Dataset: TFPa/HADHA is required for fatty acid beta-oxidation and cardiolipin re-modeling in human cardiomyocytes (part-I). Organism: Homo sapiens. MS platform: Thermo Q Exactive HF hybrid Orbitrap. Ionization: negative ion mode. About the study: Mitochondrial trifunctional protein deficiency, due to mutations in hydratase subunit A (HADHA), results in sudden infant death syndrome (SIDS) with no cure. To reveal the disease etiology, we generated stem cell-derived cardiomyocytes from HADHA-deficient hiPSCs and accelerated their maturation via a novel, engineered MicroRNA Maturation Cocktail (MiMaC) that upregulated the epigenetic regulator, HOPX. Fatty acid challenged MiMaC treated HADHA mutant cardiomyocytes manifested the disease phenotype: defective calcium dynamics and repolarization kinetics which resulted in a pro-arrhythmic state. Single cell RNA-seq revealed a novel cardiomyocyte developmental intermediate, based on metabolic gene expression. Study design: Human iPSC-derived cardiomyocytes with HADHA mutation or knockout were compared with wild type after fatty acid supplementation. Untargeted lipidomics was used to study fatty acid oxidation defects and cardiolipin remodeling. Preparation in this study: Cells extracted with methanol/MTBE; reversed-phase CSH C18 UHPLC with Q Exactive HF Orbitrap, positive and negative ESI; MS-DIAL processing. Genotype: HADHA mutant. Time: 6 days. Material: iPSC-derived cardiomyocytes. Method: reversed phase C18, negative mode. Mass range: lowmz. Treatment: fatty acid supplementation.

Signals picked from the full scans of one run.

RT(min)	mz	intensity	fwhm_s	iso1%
4.06	208.354	1.4e5	5	-
4.06	459.327	1.4e5	3	-
4.06	983.461	7.0e5	3	49
4.06	220.884	3.0e5	3	-
4.06	951.523	2.8e5	4	52
4.06	220.890	1.4e5	3	-
4.06	221.135	1.4e5	3	-
4.06	445.369	1.3e5	5	-
4.06	345.138	1.2e5	4	-
4.07	223.028	9.7e5	2	-
4.07	965.538	9.0e5	4	53
4.07	313.078	6.2e5	2	-
4.07	803.198	5.8e5	2	77
4.07	240.058	4.9e5	2	-
4.07	241.056	3.4e5	2	-
4.07	897.460	2.8e5	2	61
4.07	122.968	2.7e5	3	-
4.07	166.040	1.8e5	2	-
4.07	149.008	1.7e5	2	-
4.07	468.406	1.3e5	2	-
4.07	658.401	1.2e5	2	-
4.07	167.036	1.2e5	3	-
4.07	719.536	1.2e5	3	-
4.07	921.460	1.1e5	2	-
4.08	198.059	2.0e5	4	-
4.08	941.493	1.9e5	5	-
4.08	146.024	1.3e5	9	-
4.09	212.056	2.8e5	33	-
4.09	135.894	1.6e5	3	-
4.09	909.551	8.8e5	4	46
4.09	211.229	2.0e5	3	-
4.09	212.925	1.9e5	4	-
4.09	345.316	1.2e5	4	-
4.10	212.133	6.7e5	7	13
4.11	481.331	2.0e5	6	-
4.11	117.927	1.3e5	10	-
4.11	215.896	1.3e5	6	-
4.12	116.927	1.1e6	17	-
4.12	808.514	3.5e5	5	51
4.12	941.539	2.3e5	3	51
4.12	243.953	2.0e5	9	-
4.13	220.020	1.2e5	5	-
4.14	769.503	4.1e5	3	52
4.14	369.241	3.6e5	10	-
4.14	758.499	2.9e5	4	51
4.14	721.503	2.7e5	3	-
4.14	368.247	2.5e5	11	-
4.14	719.488	2.3e5	7	46
4.14	847.550	1.8e5	7	85
4.15	745.551	4.0e5	3	54
4.15	142.019	2.1e5	18	-
4.16	736.515	2.9e5	3	58
4.16	722.502	1.5e5	5	29
4.16	521.385	1.4e5	2	-
4.16	166.032	1.4e5	6	-
4.16	226.090	1.1e5	6	-
4.17	331.267	5.1e5	6	8
4.17	795.520	2.3e5	3	45
4.17	241.217	2.1e5	7	-
4.17	339.327	2.1e5	4	-
4.17	672.416	2.1e5	2	-
4.17	461.364	1.9e5	3	-
4.17	311.296	1.6e5	2	-
4.17	417.322	1.5e5	3	-
4.17	420.323	1.5e5	4	-
4.17	445.354	1.4e5	5	-
4.17	212.925	1.4e5	4	-
4.17	637.175	1.3e5	3	-
4.18	930.353	7.8e5	3	42
4.18	433.335	7.1e5	4	31
4.18	394.263	6.6e5	10	22
4.18	501.380	5.5e5	3	30
4.18	139.006	4.2e5	38	-
4.18	227.201	3.7e5	5	21
4.18	119.946	3.2e5	5	-
4.18	414.169	2.6e5	3	-
4.18	784.514	2.5e5	11	-
4.18	657.203	2.5e5	3	46
4.18	276.874	2.2e5	4	-
4.18	202.987	2.2e5	7	-
4.18	298.130	2.0e5	4	-
4.18	194.905	1.8e5	2	-
4.18	103.043	1.7e5	3	-
4.18	141.052	1.7e5	3	-
4.18	383.175	1.6e5	4	-
4.18	359.154	1.6e5	5	-
4.18	397.179	1.5e5	2	-
4.18	491.145	1.4e5	2	-
4.18	258.252	1.4e5	5	-
4.18	171.138	1.4e5	6	-
4.18	276.992	1.4e5	5	-
4.18	411.194	1.3e5	2	-
4.18	211.226	1.3e5	6	-
4.18	188.971	1.3e5	2	-
4.18	143.990	1.3e5	3	-
4.18	157.970	1.2e5	2	-
4.18	171.102	1.2e5	4	-
4.19	199.170	2.5e5	3	-
4.19	286.112	1.5e5	5	-
4.19	379.269	1.5e5	4	-
4.19	559.308	1.1e5	2	-
4.19	745.504	9.9e5	3	43
4.19	212.020	8.0e5	11	-
4.19	379.279	1.3e5	5	-
4.20	367.244	1.1e6	10	-
4.20	213.020	3.3e5	2	-
4.20	465.326	2.3e5	4	-
4.20	829.522	2.2e5	3	45
4.20	311.169	1.6e5	12	-
4.20	586.328	1.3e5	5	-
4.21	212.929	1.3e5	4	-
4.22	127.000	7.1e5	3	-
4.22	871.535	3.3e5	3	54
4.24	136.891	4.6e5	5	-
4.24	843.540	3.3e5	3	68
4.24	135.894	1.8e5	5	-
4.24	766.505	1.7e5	3	47
4.24	888.561	1.3e5	2	-
4.25	1179.738	6.6e5	3	65
4.25	771.519	3.1e5	4	68
4.25	212.100	1.3e5	15	-
4.25	263.950	1.2e5	3	-
4.25	785.519	1.2e5	4	-
4.26	873.460	1.1e6	3	51
4.26	856.541	3.5e5	5	-
4.26	831.493	2.1e5	5	58
4.26	937.541	1.2e5	5	-
4.27	212.131	8.0e5	13	11
4.27	193.384	3.2e5	4	-
4.27	841.522	3.0e5	4	50
4.27	193.389	1.8e5	4	-
4.27	193.635	1.4e5	3	-
4.27	272.096	1.1e5	3	-
4.28	869.556	7.7e5	4	57
4.28	792.519	1.6e5	6	64
4.28	208.351	1.6e5	7	-
4.28	812.547	8.4e5	4	44
4.28	855.538	6.9e5	5	-
4.29	212.128	5.5e5	2	-
4.29	109.039	4.1e5	110	-
4.29	417.338	2.3e5	3	-
4.29	799.536	1.7e5	4	-
4.30	211.228	1.9e5	4	-
4.30	481.331	1.7e5	7	28
4.30	895.571	1.5e5	3	55
4.31	762.530	4.2e5	5	40
4.31	811.552	2.8e5	2	-
4.31	833.522	1.5e5	2	-
4.31	146.965	4.8e5	5	-
4.31	122.035	2.0e5	19	-
4.31	368.247	1.5e5	7	-
4.31	144.019	1.2e5	9	-
4.33	917.493	1.5e5	3	-
4.34	127.000	7.8e5	18	-
4.34	747.567	3.6e5	3	42
4.34	733.551	1.6e5	3	-
4.34	111.019	1.4e5	5	-
4.34	927.522	1.3e5	3	-
4.34	941.539	3.7e5	3	52
4.34	107.024	1.9e5	9	-
4.34	508.350	1.9e5	10	-
4.34	215.897	1.4e5	15	-
4.34	675.390	1.2e5	3	-
4.34	166.032	1.1e5	3	-
4.35	909.551	4.4e5	3	53
4.35	212.097	1.6e5	17	-
4.36	788.546	1.0e6	4	51
4.37	801.557	2.5e5	4	-
4.38	212.017	7.9e5	7	-
4.38	823.551	2.3e5	4	-
4.38	521.385	1.9e5	5	-
4.38	208.353	1.4e5	7	-
4.38	133.051	1.2e5	5	-
4.39	911.567	9.5e5	4	54
4.39	118.040	4.8e5	37	-
4.39	122.968	2.6e5	4	-
4.39	135.894	2.0e5	2	-
4.39	212.926	1.8e5	6	-
4.39	734.500	1.7e5	2	-
4.39	117.045	1.5e5	11	-
4.39	508.374	1.5e5	3	-
4.39	857.516	1.3e5	3	-
4.40	212.128	5.8e5	4	-
4.41	142.040	2.0e5	35	-
4.41	917.539	3.1e5	4	48
4.41	856.512	1.9e5	3	-
4.41	935.460	1.6e5	3	69
4.41	208.884	1.2e5	3	-
4.42	542.454	1.5e5	2	-
4.42	215.900	1.1e5	5	-
4.43	815.566	2.1e5	4	-
4.43	763.562	1.4e5	2	-
4.44	525.464	5.2e5	4	31
4.44	212.134	5.0e5	6	-
4.44	777.578	4.6e5	3	42
4.44	736.494	1.5e5	3	35
4.45	967.554	5.2e5	6	-
4.45	539.480	4.8e5	5	43
4.45	521.385	1.2e5	2	-
4.46	221.388	6.6e5	4	-
4.46	824.546	3.7e5	4	52
4.46	221.395	3.4e5	4	-
4.46	221.639	3.4e5	4	-
4.46	953.538	2.4e5	6	-
4.46	465.431	2.2e5	4	-
4.46	221.645	1.8e5	4	-
4.46	311.169	1.7e5	7	-
4.46	508.375	1.5e5	3	-
4.46	255.073	1.4e5	4	-
4.47	304.244	1.7e5	5	-
4.48	968.558	2.9e5	6	-
4.48	359.154	2.1e5	4	-
4.48	672.416	1.9e5	7	53
4.48	434.338	1.4e5	5	-
4.48	961.477	1.3e5	4	-
4.49	721.504	1.1e6	4	51
4.49	212.020	7.9e5	4	-
4.49	325.184	2.8e5	10	-
4.49	159.066	2.0e5	14	-
4.49	885.077	1.4e5	4	-
4.51	212.923	1.4e5	3	-
4.51	211.230	1.3e5	3	-
4.51	814.562	4.6e5	4	56
4.51	139.006	2.9e5	6	-
4.51	445.369	2.1e5	3	28
4.51	723.510	1.4e5	3	-
4.51	658.400	1.3e5	11	-
4.52	212.016	6.9e5	3	8
4.52	212.059	4.2e5	71	-
4.52	493.359	3.3e5	25	37
4.52	212.052	1.2e5	3	-
4.52	833.516	1.1e5	2	-
4.53	850.562	2.6e5	4	-
4.53	241.056	2.4e5	3	-
4.53	829.523	2.2e5	4	-
4.53	272.096	1.4e5	5	-
4.53	297.047	1.3e5	2	-
4.53	115.075	1.2e5	3	-
4.54	825.567	1.0e6	4	-
4.54	847.444	9.6e5	4	58
4.54	223.028	8.1e5	3	-
4.54	165.040	8.0e5	3	-
4.54	864.577	7.2e5	4	50
4.54	240.058	3.9e5	3	-
4.54	877.216	3.6e5	3	-
4.54	878.216	3.5e5	2	73
4.54	211.227	1.8e5	4	-
4.54	186.880	1.2e5	4	-
4.54	114.935	2.0e5	4	-
4.55	135.035	1.8e5	39	-
4.55	345.137	1.7e5	7	-
4.55	136.050	1.2e5	7	-
4.55	294.179	1.2e5	3	-
4.56	826.566	8.2e5	5	46
4.56	858.528	5.0e5	4	47
4.56	117.045	1.3e5	6	-
4.57	212.127	4.3e5	9	-
4.57	212.131	7.9e5	15	-
4.57	171.067	1.5e5	3	-
4.57	121.028	1.2e5	8	-
4.58	736.494	5.1e5	4	43
4.58	136.890	4.9e5	2	-
4.58	367.244	3.1e5	4	13
4.58	394.263	3.0e5	4	-
4.58	845.556	2.8e5	3	59
4.58	808.513	2.4e5	6	-
4.58	135.894	1.7e5	2	-
4.58	508.350	1.3e5	3	-
4.59	873.549	5.4e5	3	59
4.59	116.024	2.2e5	15	-
4.59	105.045	1.2e5	6	-
4.60	245.984	1.3e5	4	-
4.60	212.097	1.2e5	4	-
4.61	871.572	5.7e5	5	44
4.61	799.550	2.6e5	3	-
4.61	843.586	2.4e5	6	63
4.61	738.542	2.3e5	5	69
4.61	830.574	1.7e5	5	-
4.61	765.560	1.6e5	5	-
4.61	794.535	1.2e5	5	72
4.61	687.542	9.6e5	4	41
4.61	797.535	4.8e5	3	46
4.61	190.395	3.2e5	4	-
4.61	190.401	1.8e5	4	-
4.61	616.472	1.8e5	3	25
4.61	190.646	1.5e5	4	-
4.63	788.544	1.0e6	5	41
4.64	816.568	3.0e5	5	-
4.64	801.549	2.5e5	5	40
4.64	897.588	2.2e5	3	-
4.64	851.582	1.6e5	3	-
4.64	813.548	1.3e5	6	-
4.65	737.538	5.2e5	6	-
4.65	829.570	3.4e5	6	-
4.65	208.350	1.4e5	6	-
4.65	215.899	1.4e5	4	-
4.67	107.024	1.7e5	7	-
4.68	212.019	8.0e5	14	-
4.68	864.575	5.1e5	5	55
4.68	302.089	2.7e5	35	-
4.68	117.045	1.4e5	11	-
4.68	823.567	1.2e5	3	-
4.68	208.354	1.2e5	3	-
4.69	344.135	8.1e5	33	15
4.69	136.890	1.1e6	2	-
4.69	255.073	1.7e5	2	-
4.69	132.899	1.7e5	2	-
4.69	969.570	1.5e5	3	59
4.69	341.128	1.2e5	3	-
4.70	132.019	5.4e5	95	-
4.70	135.894	4.7e5	2	-
4.70	508.376	2.8e5	7	-
4.70	383.175	2.1e5	31	-
4.70	672.416	2.0e5	5	-
4.70	294.180	1.5e5	9	-
4.70	619.462	1.5e5	2	-
4.70	193.888	1.5e5	2	-
4.70	263.950	1.3e5	2	-
4.70	533.406	1.1e5	3	-
4.71	269.088	4.0e5	8	-
4.71	850.560	2.7e5	5	-
4.71	473.282	1.6e5	5	-
4.71	612.394	1.4e5	6	-
4.71	405.304	1.4e5	3	-
4.71	420.323	1.3e5	4	-
4.72	112.984	2.8e5	6	-
4.72	742.500	2.7e5	2	-
4.72	198.059	1.9e5	10	-
4.72	128.034	1.7e5	5	-
4.72	211.226	1.7e5	3	-
4.72	417.322	1.7e5	6	-
4.72	827.564	1.7e5	4	-
4.72	111.019	1.5e5	4	-
4.72	199.006	1.5e5	4	-
4.72	101.932	1.1e6	6	-
4.72	738.509	1.0e6	3	28
4.72	221.891	9.5e5	3	-
4.72	127.000	9.0e5	14	-
4.72	899.564	9.0e5	2	52
4.72	464.331	8.5e5	8	-
4.72	184.043	8.3e5	5	-
4.72	911.566	8.1e5	2	60
4.72	712.493	8.0e5	3	46
4.72	869.557	7.2e5	2	-
4.72	800.548	6.5e5	5	-
4.72	156.980	6.5e5	6	-
4.72	799.551	6.4e5	3	-
4.72	117.927	5.6e5	4	-
4.72	221.898	4.7e5	3	-
4.72	222.142	4.6e5	3	-
4.72	373.314	4.2e5	2	-
4.72	824.546	4.1e5	2	-
4.72	160.973	4.0e5	6	-
4.72	304.245	3.7e5	3	-
4.72	851.582	3.5e5	4	77
4.72	265.148	3.3e5	4	-
4.72	434.338	3.2e5	6	-
4.72	286.112	2.6e5	4	-
4.72	563.228	2.6e5	4	-
4.72	561.228	2.4e5	4	-
4.72	146.965	2.4e5	2	-
4.72	556.470	2.4e5	3	-
4.72	222.149	2.1e5	3	-
4.72	763.552	1.8e5	3	-
4.72	808.513	1.4e5	3	-
4.72	327.180	1.3e5	3	-
4.72	673.418	1.2e5	6	-
4.73	847.571	1.1e6	3	70
4.73	686.477	9.8e5	3	54
4.73	773.582	9.7e5	3	48
4.73	339.200	9.5e5	3	31
4.73	203.136	7.6e5	3	-
4.73	820.549	6.9e5	3	78
4.73	102.931	4.2e5	6	-
4.73	203.142	3.8e5	3	-
4.73	203.387	3.8e5	3	-
4.73	288.031	3.0e5	5	-
4.73	166.032	2.8e5	4	-
4.73	531.239	2.7e5	2	-
4.73	805.551	2.7e5	2	-
4.73	114.933	2.7e5	3	-
4.73	213.963	2.3e5	2	-
4.73	304.242	2.0e5	7	-
4.73	203.393	1.9e5	3	-
4.73	141.019	1.4e5	5	-
4.73	188.971	1.1e5	4	-
4.74	748.522	3.5e5	4	-
4.74	875.568	3.4e5	3	67
4.74	508.350	2.7e5	3	-
4.75	293.176	8.1e5	15	-
4.75	393.295	3.7e5	4	-
4.75	297.153	3.3e5	3	-
4.75	481.331	2.6e5	5	-
4.75	166.983	2.3e5	3	-
4.75	371.237	2.3e5	3	-
4.75	858.527	2.0e5	2	-
4.75	159.938	1.9e5	2	-
4.76	433.335	9.7e5	7	-
4.76	101.510	5.6e5	2	-
4.76	735.519	5.5e5	2	35
